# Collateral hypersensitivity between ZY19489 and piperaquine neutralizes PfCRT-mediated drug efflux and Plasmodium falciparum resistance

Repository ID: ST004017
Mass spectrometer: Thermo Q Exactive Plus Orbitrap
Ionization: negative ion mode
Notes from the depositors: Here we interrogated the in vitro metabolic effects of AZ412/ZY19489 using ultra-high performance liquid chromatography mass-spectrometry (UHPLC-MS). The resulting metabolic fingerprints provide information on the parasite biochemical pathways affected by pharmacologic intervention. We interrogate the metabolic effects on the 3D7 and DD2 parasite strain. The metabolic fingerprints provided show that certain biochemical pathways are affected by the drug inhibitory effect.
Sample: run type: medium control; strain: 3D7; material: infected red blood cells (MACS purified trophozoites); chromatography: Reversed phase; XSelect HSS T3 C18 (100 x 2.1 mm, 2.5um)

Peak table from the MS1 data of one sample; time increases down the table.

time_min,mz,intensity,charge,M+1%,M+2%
0.07,225.113,7.4e4,-,-,-
0.09,151.061,7.5e4,-,-,-
0.10,157.107,1.2e5,-,-,-
0.18,225.114,8.1e4,-,-,-
0.44,87.043,8.0e4,-,-,-
0.44,87.046,7.7e4,-,-,-
0.58,340.198,8.9e4,-,-,-
0.59,121.031,2.2e5,-,-,-
0.59,225.114,1.2e5,-,-,-
0.59,136.077,1.2e5,-,-,-
0.59,175.098,9.2e4,-,-,-
0.59,119.035,6.5e4,-,-,-
0.59,120.035,6.0e4,-,-,-
0.60,228.197,2.3e5,1,12,-
0.60,270.244,2.2e5,1,16,-
0.60,300.255,1.8e5,1,15,-
0.60,232.156,1.6e5,-,-,-
0.60,200.166,1.5e5,-,-,-
0.60,208.135,1.4e5,-,-,-
0.60,287.198,1.1e5,-,-,-
0.60,151.061,1.0e5,-,-,-
0.60,399.323,1.0e5,1,29,-
0.60,260.151,8.0e4,-,-,-
0.60,207.150,7.1e4,-,-,-
0.60,235.119,6.6e4,-,-,-
0.60,268.229,6.0e4,-,-,-
0.60,222.150,5.9e4,-,-,-
0.61,343.261,1.0e5,-,-,-
0.61,345.276,1.0e5,-,-,-
0.61,341.245,7.4e4,-,-,-
0.72,151.061,6.4e4,-,-,-
0.76,225.114,8.5e4,-,-,-
0.84,239.129,1.5e5,-,-,-
0.85,187.010,3.7e5,1,6,14
0.85,202.027,2.3e5,1,19,7
0.85,236.993,1.7e5,-,-,-
0.85,359.015,6.2e4,-,-,-
0.88,269.013,7.3e4,-,-,-
0.90,283.029,2.9e5,1,12,14
0.90,299.007,1.8e5,-,-,-
